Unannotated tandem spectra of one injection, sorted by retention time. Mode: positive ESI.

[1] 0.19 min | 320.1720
114.8791 100
113.0590 60
140.9492 27
156.8949 27
128.9411 16
112.0511 12
140.9795 11
144.9220 10
158.9288 9
132.9673 9
202.9185 7
115.0043 6
219.1713 6
159.1982 6
110.9285 5
108.9707 5
215.0638 5

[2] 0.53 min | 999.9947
320.3168 100
463.3456 72
122.0727 58
252.7297 52
641.0773 50
498.4966 50
741.6125 44
499.2638 43
612.7711 43
777.1376 43
118.0254 43
697.4434 43
299.0693 40
369.3247 38
688.0543 37
366.6892 36
106.0740 36
621.1031 36
351.9754 36
555.8873 36
393.3770 36
775.4629 36
174.0321 35
304.7638 35
322.2671 35
349.9146 35
621.1887 35
854.0176 35
888.7754 35

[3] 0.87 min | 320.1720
198.9332 100
180.9188 54
114.1315 27
190.8819 22
115.0554 19
125.0564 12
125.0231 11
286.8863 10
103.9447 10
300.9185 9
160.9152 8
199.1097 8
202.9000 8
276.0258 7
115.0906 7
162.8018 7
315.2966 5
262.7491 4
190.8214 4
245.9527 4
119.0485 4
263.2488 4
103.9729 4
195.0116 4
203.1284 4
241.0752 4
289.0811 4
290.7869 4

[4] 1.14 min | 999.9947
537.3108 100
941.1568 13
953.3573 11
537.4670 6
537.5949 4
614.8133 4
972.8433 4
953.4965 4
792.4523 4
111.0542 4
124.0213 3
435.7087 3
469.5107 3
871.3547 3
467.0045 3
145.0583 3
402.3059 3
450.3095 3
611.6829 3
929.5101 3
316.9149 3
694.9814 3
932.5638 3
200.2423 3
337.8978 3
473.3369 3
710.0018 3
907.0607 3
277.8532 3
347.2640 3
358.4362 3
673.0339 3
311.2034 3
425.0190 3
632.3959 3
768.6869 3

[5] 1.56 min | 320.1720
110.0745 100
118.0873 44
129.1005 42
221.0347 38
130.0648 33
121.0718 30
111.0845 28
163.9881 27
180.9175 25
142.9071 23
155.0749 22
142.9626 20
175.9805 18
113.8680 18
171.9879 12
178.1107 12
168.0185 11
109.9021 10
182.9707 10
115.0788 10
194.9330 8
120.9500 8
179.9101 8
128.9419 7
146.8933 7
155.0414 7
113.0788 6
258.8775 5
261.2943 5
285.2010 5
158.8698 4
280.0028 4
158.8890 4

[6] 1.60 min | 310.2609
139.0858 100
122.0558 86
113.1127 57
108.9618 40
153.0932 38
238.1238 38
110.0595 34
138.0790 33
178.0038 29
116.9767 28
111.0974 26
112.1092 26
117.0114 23
141.1257 22
140.1079 21
208.7893 20
212.8707 19
174.8779 19
120.0401 18
189.9057 18
208.8178 14
184.0477 14
202.9004 13
174.8999 13
218.8925 13
140.1342 10
216.9173 9
229.8585 7
241.0397 7
150.8807 6
236.1441 6
226.1930 6
283.9344 5

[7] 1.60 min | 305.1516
128.9939 100
125.9863 58
113.9692 39
126.9796 37
131.0116 29
140.9886 26
110.9776 24
178.8698 24
294.8063 23
157.0295 22
118.9909 21
144.9203 20
298.7740 18
169.9985 17
116.9736 17
156.0291 16
119.8669 14
218.9787 14
134.8901 14
100.9615 13
155.0066 13
147.0112 12
185.0299 12
159.0198 12
152.0079 11
132.8650 10
116.9947 10
155.8897 10
128.8613 9
142.9979 9
140.9090 8
162.8934 8
211.0449 8
214.8341 7
132.0427 7
184.0424 6

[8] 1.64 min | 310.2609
139.0894 100
111.0871 50
140.0137 25
123.0616 24
198.8313 24
122.0613 20
179.1250 20
136.9208 17
112.1056 17
113.0798 16
120.0809 16
140.0906 15
113.1180 14
137.1049 13
139.9114 13
169.1311 13
112.8960 12
107.9852 9
193.9999 8
110.9221 8
138.9163 7
154.8031 6
124.0828 6
156.8856 6
154.1100 5
111.0059 5
146.9825 4
234.0161 4
279.7267 4
110.0988 4
216.2617 4
203.9947 4
143.0743 3
119.0712 3

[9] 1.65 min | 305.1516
128.9978 100
145.0258 60
101.9803 50
131.0065 47
100.9658 44
209.7978 40
159.0239 34
152.0022 32
152.1181 31
157.0212 28
127.8767 26
125.9830 25
110.0756 24
143.0125 24
102.0544 23
102.9832 23
187.9075 23
154.0134 22
112.1106 21
121.0724 21
117.9705 19
104.9854 19
151.0797 19
171.0421 18
130.0974 18
146.8912 17
155.0122 16
112.9741 15
103.9734 15
124.9757 15
185.0460 15
118.9744 14
140.9998 14
128.8678 14
144.0404 14
157.8730 13

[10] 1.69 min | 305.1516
127.9958 100
145.0233 61
157.0271 54
126.9783 45
184.0428 41
116.0675 40
130.9913 35
155.0043 30
113.0954 30
181.0264 28
112.9873 28
148.9059 26
169.0352 23
128.9921 22
108.0283 21
185.0555 21
157.0593 21
102.9762 20
202.9149 19
183.0284 18
159.0131 17
114.9817 15
152.9969 13
144.0148 12
110.0681 12
128.8828 11
130.0167 10
115.9524 9
198.9007 9
146.0056 9
187.0517 8
152.1419 6
128.1501 5
184.9049 5
177.1727 5
176.1001 4

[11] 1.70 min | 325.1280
139.0850 100
112.1107 65
110.0720 47
202.8260 43
181.1201 32
204.9258 27
156.0885 24
115.0921 21
126.8754 21
151.0915 20
112.0742 19
167.0440 8
148.9095 6
212.9787 5
277.9967 5
110.1255 5
267.2875 5
112.9900 4
288.0390 4
209.7660 4
122.1530 4
285.7040 4
191.9539 4
105.9444 4

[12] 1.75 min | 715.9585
212.8513 100
368.8954 44
330.7725 39
174.8956 33
288.9252 24
156.8874 23
236.8505 19
448.6948 17
214.8479 15
564.6035 15
352.7579 13
250.8082 11
368.7291 11
224.1397 11
370.7243 10
314.8684 9
682.5195 9
510.6768 9
250.0972 9
386.9141 8
545.8737 8
320.8763 8
485.9296 7
124.9181 7
370.8824 7
176.8941 7
368.9935 7
386.7332 7
174.0214 6
466.7209 6
350.8869 5
405.9625 5
618.0081 5
381.0733 5
407.9525 5
334.7664 5

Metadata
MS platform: 6530 QTOF
Run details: run type: blank
Project: sildenafil 5 species in vitro 4 hours data.
Keywords: sildeanfil, meatoblism, 5 speicis
